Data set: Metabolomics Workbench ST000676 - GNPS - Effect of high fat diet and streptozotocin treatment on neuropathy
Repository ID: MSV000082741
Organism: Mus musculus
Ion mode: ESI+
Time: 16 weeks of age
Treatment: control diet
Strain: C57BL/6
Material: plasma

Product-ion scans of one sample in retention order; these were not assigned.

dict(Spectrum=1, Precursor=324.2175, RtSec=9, mz=[88.1108,113.0567,115.0739,128.9517,149.0212,205.0829,238.9192,262.9085,279.0878,279.1553,289.1602,289.1922,307.1765,307.2534], intensity=[4,4,4,4,100,44,5,4,18,98,19,5,6,13])

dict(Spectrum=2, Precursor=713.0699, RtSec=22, mz=[285.0418,336.0477,338.0431,340.0415,391.0467,393.0438,444.0487,446.0459,448.0426,497.0515,499.0466,501.0453,605.0520,607.0500], intensity=[24,22,84,66,36,44,46,82,33,36,100,56,21,32])

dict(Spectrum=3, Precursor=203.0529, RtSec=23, mz=[104.9918,120.9662,136.9406,203.0521], intensity=[4,100,2,47])

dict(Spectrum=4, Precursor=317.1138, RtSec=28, mz=[90.9765,135.0808,136.9398,218.9435,234.9164,256.9786,300.1537,317.1140], intensity=[1,1,23,11,5,1,1,100])

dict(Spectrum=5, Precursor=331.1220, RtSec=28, mz=[104.9930,166.9509,271.1024,331.1234], intensity=[93,3,100,88])

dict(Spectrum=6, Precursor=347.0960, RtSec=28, mz=[120.9668,287.0770,329.2112,347.0983], intensity=[100,84,3,50])

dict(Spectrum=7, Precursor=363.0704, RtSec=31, mz=[136.9402,258.0333,302.0242,303.0480,346.0153,363.0721], intensity=[100,2,4,32,17,20])

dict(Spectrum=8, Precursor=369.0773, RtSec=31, mz=[105.0704,112.8964,164.9592,279.0063,287.0776,287.1259,301.1355,301.1544,309.0667,309.1070,325.0082,351.1459,351.1922,369.0778], intensity=[6,5,3,6,6,5,10,3,3,4,4,4,3,100])

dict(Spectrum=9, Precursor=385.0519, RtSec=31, mz=[136.9397,287.0774,287.1153,303.0503,303.0976,303.1199,317.1136,325.0355,325.0978,325.1224,340.9888,367.3383,367.9902,385.0516], intensity=[21,3,3,33,7,26,11,18,6,3,3,3,5,100])

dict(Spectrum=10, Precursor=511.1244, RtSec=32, mz=[284.9691,285.1416,425.1288,427.1349,437.1931,449.1166,451.0759,453.1647,511.1218], intensity=[2,7,2,3,20,2,3,89,100])

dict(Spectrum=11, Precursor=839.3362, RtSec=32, mz=[425.1335,453.1644,839.3334], intensity=[62,100,12])

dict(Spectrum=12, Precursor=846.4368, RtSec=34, mz=[119.0855,135.0803,281.1380,295.1172,397.2008,413.8929,415.2104,432.2368,846.4395], intensity=[14,6,14,5,5,2,100,61,21])

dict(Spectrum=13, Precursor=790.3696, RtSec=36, mz=[105.0690,121.0649,267.1219,387.1794,404.2035,415.2083,432.2355,437.1910,438.1944,453.1660,454.1732], intensity=[4,3,8,100,60,11,7,6,4,10,6])

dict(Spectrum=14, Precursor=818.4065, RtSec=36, mz=[119.0856,135.0799,281.1364,387.1793,404.2057,415.2104,432.2369,818.4094], intensity=[9,2,5,31,21,100,58,31])

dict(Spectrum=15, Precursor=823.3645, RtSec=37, mz=[409.1613,437.1925,823.3624], intensity=[25,100,39])

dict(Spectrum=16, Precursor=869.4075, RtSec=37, mz=[453.1651,454.1692,455.1665], intensity=[60,78,100])

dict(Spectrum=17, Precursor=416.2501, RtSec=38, mz=[107.0866,119.0864,120.0896,133.0649,135.0808,136.0841,281.1383,282.1417,398.2033], intensity=[2,100,66,2,10,6,3,4,2])

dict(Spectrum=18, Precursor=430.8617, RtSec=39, mz=[119.0876,120.0899,129.0545,133.0648,135.0812,147.0649,151.0757,279.1211,280.1271,297.1324,413.1985,414.2005,414.2704,415.2127], intensity=[5,3,4,100,4,2,5,22,4,77,4,11,5,6])

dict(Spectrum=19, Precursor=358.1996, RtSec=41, mz=[133.0651,135.0807,161.0962,172.1183,191.1057,255.1141,256.1145,256.9661,281.1457,298.1246,316.1356,340.2040,341.0927,358.2000], intensity=[1,7,7,1,44,2,3,5,2,3,2,2,21,100])

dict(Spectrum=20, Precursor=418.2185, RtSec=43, mz=[119.0861,120.0891,121.0926,122.0963,133.0648,135.0795,136.0828,137.0858,249.1115,283.1463,284.1450,365.2506,401.3179,418.2192], intensity=[41,35,13,2,3,5,6,3,2,2,2,2,2,100])

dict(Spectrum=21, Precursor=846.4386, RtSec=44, mz=[119.0856,135.0805,281.1378,295.1173,397.1999,413.8934,415.2094,432.2356,846.4361], intensity=[11,5,14,5,5,2,100,49,14])

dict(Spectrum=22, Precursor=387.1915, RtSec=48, mz=[83.0495,175.0155,227.0472,231.0792,258.0601,275.0677,313.1210,314.1228,331.1297,370.1843,387.1927], intensity=[4,39,3,6,2,9,8,26,92,40,100])

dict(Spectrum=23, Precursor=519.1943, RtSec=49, mz=[119.0862,416.2159,437.1931,459.1736,502.2845,519.1907], intensity=[2,8,100,23,4,28])

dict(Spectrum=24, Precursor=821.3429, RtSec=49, mz=[407.1342,407.1813,437.1929,453.1667], intensity=[9,52,75,100])

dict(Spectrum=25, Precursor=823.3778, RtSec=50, mz=[409.1722,437.1925,438.1971,453.1673,455.1682,823.3755], intensity=[23,100,2,3,4,65])

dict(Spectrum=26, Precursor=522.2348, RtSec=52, mz=[149.0238,260.9952,279.1573,337.0265,385.1642,393.0839,437.1938,449.1461,460.1756,466.1760,505.2204,522.2355], intensity=[2,4,3,7,3,35,4,100,9,3,10,19])

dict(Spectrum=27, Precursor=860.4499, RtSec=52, mz=[119.0863,133.1010,281.1371,411.2155,415.2104,428.1958,429.2247,432.2391,445.2420,446.2532,860.4568], intensity=[7,4,3,2,24,2,100,10,4,62,25])

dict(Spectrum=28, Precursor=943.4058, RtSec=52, mz=[437.1923,473.1447,529.2063,883.3241,943.4073], intensity=[23,45,100,3,81])

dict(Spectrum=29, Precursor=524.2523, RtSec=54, mz=[331.1307,377.0864,387.1905,395.1004,433.1516,451.1627,507.2234,524.2530], intensity=[10,5,8,17,8,100,9,20])

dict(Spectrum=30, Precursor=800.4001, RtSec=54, mz=[119.0858,281.1363,313.1185,351.1925,369.1831,385.1931,386.2106,397.2098,415.2107,416.2178,432.2370,438.1942,449.1539,800.4096], intensity=[8,7,4,3,40,3,25,3,100,5,34,3,7,45])

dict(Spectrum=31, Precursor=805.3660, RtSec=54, mz=[391.1809,407.1806,421.2151,437.1932,805.3593], intensity=[17,2,2,100,53])

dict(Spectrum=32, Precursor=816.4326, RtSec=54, mz=[119.0863,133.0632,135.0827,251.1265,281.1363,385.2000,402.2271,415.2096,420.1773,432.2370,816.4313], intensity=[8,6,2,40,4,40,31,100,2,33,45])

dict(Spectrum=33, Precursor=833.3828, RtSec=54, mz=[419.1822,435.1625,437.1903,833.3860], intensity=[100,3,25,44])

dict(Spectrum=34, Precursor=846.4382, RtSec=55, mz=[119.0858,281.1379,415.2109,432.2379,846.4380], intensity=[7,7,100,33,20])

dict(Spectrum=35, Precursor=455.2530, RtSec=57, mz=[59.0633,455.2516], intensity=[29,100])

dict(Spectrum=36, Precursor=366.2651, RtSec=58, mz=[88.0763,88.1134,279.0963,366.2611], intensity=[2,100,4,27])

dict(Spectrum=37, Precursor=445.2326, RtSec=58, mz=[59.0636,60.0669,99.0806,102.1324,119.0866,120.0906,134.0692,244.0989,301.1394,356.1598,392.3227,400.1926,428.2159,428.2513], intensity=[38,4,3,6,27,11,5,3,11,4,3,10,100,4])

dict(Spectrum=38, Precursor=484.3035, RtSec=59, mz=[88.0796,88.1135,100.1139,177.1115,251.1248,283.1765,327.2039,397.1963,431.3609,449.3561,467.2292,467.3556,484.3045], intensity=[2,38,1,1,1,1,3,1,1,1,1,3,100])

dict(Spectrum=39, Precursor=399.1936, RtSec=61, mz=[85.0299,119.0854,135.0795,175.0113,227.0429,235.1480,265.1351,283.1095,287.0685,317.1146,340.2516,343.1286,381.3197,399.1988], intensity=[9,36,3,3,6,6,4,5,16,19,4,73,4,100])

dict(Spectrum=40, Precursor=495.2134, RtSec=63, mz=[86.0982,104.1064,105.1102,125.0011,184.0726,185.0750,312.2587,435.1551,477.3128,495.2126], intensity=[2,14,4,4,100,28,4,3,36,65])

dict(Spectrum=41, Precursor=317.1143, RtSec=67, mz=[59.0636,95.0851,97.0665,156.1481,236.2415,246.2281,254.2519,256.9621,264.2396,281.2404,282.2495,299.2606,300.2618,317.1153], intensity=[2,3,3,4,3,8,4,6,14,2,100,2,56,86])

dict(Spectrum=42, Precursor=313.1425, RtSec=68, mz=[65.0455,91.0561,119.0846,121.0257,149.0229,205.0862,215.1378,229.1604,239.0748,278.1633,295.1940,295.2561,295.2692,313.1406], intensity=[4,83,4,3,100,40,14,3,14,4,3,11,3,56])

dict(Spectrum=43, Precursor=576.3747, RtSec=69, mz=[104.1078,184.0726,500.3088,518.3211,576.3750], intensity=[3,9,6,100,19])

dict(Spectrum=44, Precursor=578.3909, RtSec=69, mz=[184.0734,502.3289,520.3381,566.3243,578.3915], intensity=[34,4,100,3,19])

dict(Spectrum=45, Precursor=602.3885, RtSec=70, mz=[184.0734,526.3239,544.3386,602.3888], intensity=[24,4,100,20])

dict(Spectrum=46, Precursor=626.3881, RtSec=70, mz=[184.0733,550.3275,568.3375,626.3907], intensity=[15,7,100,15])

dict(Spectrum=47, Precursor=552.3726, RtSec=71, mz=[184.0731,476.3123,494.3233,552.3716], intensity=[13,6,100,16])

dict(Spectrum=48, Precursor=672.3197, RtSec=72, mz=[104.1074,489.3199,509.2006,531.2449,590.3168,599.2558,612.2994,613.3062,655.3157,672.3193], intensity=[2,2,21,42,100,4,15,3,26,88])

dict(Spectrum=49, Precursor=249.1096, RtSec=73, mz=[69.0372,77.0449,103.0568,105.0728,117.0670,125.0983,133.0649,151.0706,159.1135,166.1322,173.1377,193.1273,203.1118,249.1103], intensity=[8,3,6,12,3,3,100,3,4,6,2,2,3,43])

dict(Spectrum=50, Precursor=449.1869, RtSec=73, mz=[83.0513,97.0068,117.0094,147.0206,151.1116,165.0313,211.0476,243.0181,353.1895,361.0997,387.1433,417.1467,417.1674,449.1836], intensity=[3,2,9,9,3,4,2,29,3,5,2,7,6,100])

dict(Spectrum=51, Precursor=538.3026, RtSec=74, mz=[104.1065,184.0709,281.0560,395.0976,435.2000,451.1867,476.3181,479.1895,502.3315,503.3987,521.1249,521.3409,532.2659,538.3034], intensity=[13,6,11,11,5,4,8,4,4,16,7,7,11,100])

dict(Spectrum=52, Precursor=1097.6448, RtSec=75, mz=[520.3406,542.3186,543.3307,544.3387,566.3204,568.3347,590.3248,1039.6642,1061.6293,1061.6691,1083.6450,1085.6559,1086.6699,1097.6454], intensity=[8,18,3,11,14,6,9,81,6,8,2,35,6,100])

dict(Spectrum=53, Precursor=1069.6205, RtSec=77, mz=[184.0732,526.3292,544.3391,568.3378,1069.6227], intensity=[2,2,100,47,94])

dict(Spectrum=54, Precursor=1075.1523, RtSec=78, mz=[520.3354,521.3365,542.3194,543.3221,544.3348,566.3209,568.3328,1039.6650,1040.6720,1061.6509,1062.6494,1063.6685,1064.6705,1075.1500], intensity=[9,3,4,2,4,2,2,13,11,13,12,17,15,100])

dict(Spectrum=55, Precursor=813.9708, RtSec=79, mz=[104.1070,184.0721,483.2440,507.2489,508.2597,520.3381,542.3181,543.3232,544.3374,566.3204,567.3226,568.3338,590.3253,813.9749], intensity=[3,3,18,11,2,15,100,9,18,50,5,5,2,59])

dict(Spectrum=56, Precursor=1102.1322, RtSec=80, mz=[520.3419,523.2267,542.3184,544.3417,558.2934,559.2958,566.3195,567.3257,568.3264,582.2934,583.2949,590.3110,1092.6102,1102.1285], intensity=[3,2,4,4,14,9,6,2,2,14,12,2,2,100])

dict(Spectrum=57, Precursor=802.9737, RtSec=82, mz=[104.1072,184.0729,483.2472,484.2497,502.3259,507.2451,520.3344,521.3458,542.3169,543.3233,544.3375,566.3210,567.3176,802.9825], intensity=[3,6,16,3,3,7,57,8,100,19,30,45,4,30])

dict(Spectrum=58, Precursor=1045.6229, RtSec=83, mz=[502.3257,520.3373,544.3373,1045.6223], intensity=[2,100,43,75])

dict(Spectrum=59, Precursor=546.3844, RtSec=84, mz=[86.0981,104.1079,125.0011,184.0733,185.0757,186.0776,528.3395,544.6155], intensity=[3,7,4,100,7,5,27,3])

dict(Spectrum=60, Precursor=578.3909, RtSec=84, mz=[104.1074,184.0734,502.3279,520.3379,578.3897], intensity=[2,11,8,100,15])

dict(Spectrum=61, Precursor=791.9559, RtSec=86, mz=[184.0719,483.2458,496.3435,518.3168,519.3224,520.3356,521.3423,542.3197,543.3217,544.3247,546.3448,566.3285,567.3221,568.3341], intensity=[13,15,17,28,7,52,20,100,37,15,12,6,8,31])

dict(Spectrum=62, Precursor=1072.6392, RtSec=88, mz=[518.3212,534.2856,542.3065,544.3253,546.3494,547.3530,568.3326,569.3450,570.3511,571.3510,584.2997,1012.5845,1036.5475,1072.6438], intensity=[2,2,1,2,8,7,3,1,11,10,1,1,1,100])

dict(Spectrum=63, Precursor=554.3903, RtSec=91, mz=[104.1077,184.0734,478.3288,496.3383,554.3907], intensity=[3,18,9,100,15])

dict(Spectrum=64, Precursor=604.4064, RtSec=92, mz=[184.0726,528.3391,546.3525,604.4048], intensity=[11,5,100,18])

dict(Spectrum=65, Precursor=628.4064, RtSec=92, mz=[184.0721,496.3350,497.3412,552.3495,570.3492,628.4013], intensity=[11,3,3,4,100,16])

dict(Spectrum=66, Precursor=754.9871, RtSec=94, mz=[104.1072,184.0724,459.2476,478.3263,496.3366,497.3315,518.3196,519.3252,754.9877], intensity=[2,6,16,4,67,4,100,6,14])

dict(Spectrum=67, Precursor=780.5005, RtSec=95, mz=[104.1070,184.0704,459.2472,496.3360,497.3428,509.2509,518.3184,519.3239,520.3278,546.3506,547.3565,568.3405,569.3354,780.4954], intensity=[6,12,13,69,30,12,100,53,7,24,14,48,26,55])

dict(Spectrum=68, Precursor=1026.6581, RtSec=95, mz=[459.2556,496.3467,497.3286,498.3498,518.3194,519.3252,522.3487,523.3597,544.3320,991.6765,1013.6514,1014.6564,1023.8649,1026.6520], intensity=[3,4,2,2,36,5,1,3,8,2,60,11,1,100])

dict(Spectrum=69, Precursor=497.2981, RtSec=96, mz=[86.0978,104.1076,105.1109,125.0002,166.0624,184.0729,185.0758,258.1103,259.1134,313.2736,314.2772,420.2589,479.3314,495.7625], intensity=[7,27,14,11,5,84,52,6,3,5,16,7,100,10])

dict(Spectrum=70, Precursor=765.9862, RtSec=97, mz=[459.2461,518.3199,519.3219,765.9824], intensity=[19,100,9,22])

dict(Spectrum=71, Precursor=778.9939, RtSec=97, mz=[459.2466,485.2634,496.3383,518.3174,519.3231,544.3338,545.3367,778.9929], intensity=[17,9,5,100,9,40,3,38])

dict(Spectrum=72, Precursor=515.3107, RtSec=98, mz=[104.1075,162.9458,184.0726,240.0976,313.2721,316.9482,419.1885,431.1868,475.2160,478.2552,478.3277,479.3372,485.7734,515.3110], intensity=[9,2,1,1,3,1,2,3,2,3,12,1,5,100])

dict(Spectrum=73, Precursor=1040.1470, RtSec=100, mz=[459.2455,460.2483,485.2622,486.2674,496.3337,518.3195,519.3193,544.3351,545.3395,991.6660,1013.6560,1014.6568,1037.3368,1040.1582], intensity=[20,6,17,7,6,74,37,80,40,6,23,17,4,100])

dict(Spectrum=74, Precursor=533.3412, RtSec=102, mz=[104.1073,146.9819,184.0720,339.2783,485.2651,504.3264,504.3465,522.3484,523.3439,523.3665,533.3417], intensity=[2,1,5,1,8,1,2,27,1,1,100])

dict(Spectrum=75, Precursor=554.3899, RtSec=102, mz=[104.1070,184.0725,478.3271,496.3372,554.3898], intensity=[3,12,8,100,15])

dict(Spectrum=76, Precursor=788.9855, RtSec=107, mz=[104.1064,184.0738,485.2613,504.3344,510.3500,522.3448,522.3748,523.3648,528.3229,528.3458,533.3242,544.3447,545.3395,788.9938], intensity=[6,4,2,2,4,6,3,5,2,3,3,11,10,100])

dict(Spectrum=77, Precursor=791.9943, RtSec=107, mz=[133.0861,177.1110,459.2495,485.2501,485.2688,518.3250,544.3351,545.3407,591.3422,591.3656,592.3565,732.3471,774.5616,791.9957], intensity=[11,7,9,15,13,46,100,10,15,14,52,7,11,49])

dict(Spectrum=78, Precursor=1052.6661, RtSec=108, mz=[485.2589,518.3169,522.3532,523.3568,529.3678,544.3384,545.3365,561.2927,1039.6605,1040.6333,1040.6674,1043.6599,1043.7212,1052.6777], intensity=[2,6,10,8,1,30,3,1,37,2,5,2,2,100])

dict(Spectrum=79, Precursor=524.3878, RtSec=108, mz=[86.0978,104.1082,105.1113,106.1124,124.9989,184.0729,185.0762,186.0776,340.2921,341.2937,447.2769,504.3450,506.3498,522.6945], intensity=[5,28,12,3,6,100,53,38,3,7,4,3,90,8])

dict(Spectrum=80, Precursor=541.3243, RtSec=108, mz=[104.1078,162.9458,184.0733,240.0976,321.2110,339.2864,457.2045,501.2282,504.2752,504.3453,511.7855,522.3573,523.3604,541.3274], intensity=[7,1,2,1,2,3,4,1,2,11,4,1,1,100])

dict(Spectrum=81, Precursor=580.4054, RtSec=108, mz=[104.1081,184.0734,504.3434,522.3533,580.4072], intensity=[3,12,10,100,15])

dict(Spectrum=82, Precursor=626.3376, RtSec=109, mz=[104.1068,463.2167,485.2578,544.3344,566.3179,568.3406,626.3358], intensity=[5,25,43,100,14,4,91])

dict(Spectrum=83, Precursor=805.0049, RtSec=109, mz=[485.2622,544.3362,545.3339,805.0029], intensity=[18,100,9,30])

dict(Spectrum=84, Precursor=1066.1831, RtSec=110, mz=[485.2615,486.2666,544.3350,545.3394,1063.2854,1066.1813], intensity=[23,8,100,54,4,87])

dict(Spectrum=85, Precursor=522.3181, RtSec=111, mz=[60.0842,86.0982,104.1078,125.0003,166.0628,184.0730,258.1099,339.2891,445.2716,504.3427,520.6941], intensity=[2,6,22,10,6,63,9,18,9,100,11])

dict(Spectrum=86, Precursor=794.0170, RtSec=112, mz=[104.1088,184.0714,474.2727,485.2684,504.3457,515.2327,522.3545,523.3571,532.3358,533.3374,544.3361,545.3393,546.3586,794.0114], intensity=[4,5,3,12,5,2,70,4,10,6,100,10,3,27])

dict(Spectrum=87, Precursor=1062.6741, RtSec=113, mz=[485.2760,518.3141,522.3541,532.3272,532.3507,532.3736,544.3323,545.3336,546.3376,571.3483,571.3718,572.2789,572.3657,1062.6786], intensity=[2,2,22,8,3,2,16,4,2,2,2,2,4,100])

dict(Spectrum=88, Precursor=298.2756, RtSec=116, mz=[130.9402,149.0230,150.0274,151.0282,175.1421,186.9968,207.0951,256.9593,256.9757,281.1650,281.1921,281.2480,281.2678,298.2735], intensity=[2,11,10,15,2,2,9,3,2,3,1,1,3,100])

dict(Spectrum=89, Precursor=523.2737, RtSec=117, mz=[59.0629,104.1076,105.1115,125.0003,184.0731,185.0760,340.2938,505.3460,521.6993], intensity=[4,21,5,4,100,28,5,60,5])

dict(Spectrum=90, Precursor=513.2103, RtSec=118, mz=[184.0734,185.0769,186.0779,457.1510,495.3560,513.2134], intensity=[5,3,4,100,4,42])

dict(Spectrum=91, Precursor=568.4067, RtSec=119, mz=[104.1079,184.0737,492.3429,510.3543,568.4065], intensity=[2,12,7,100,15])
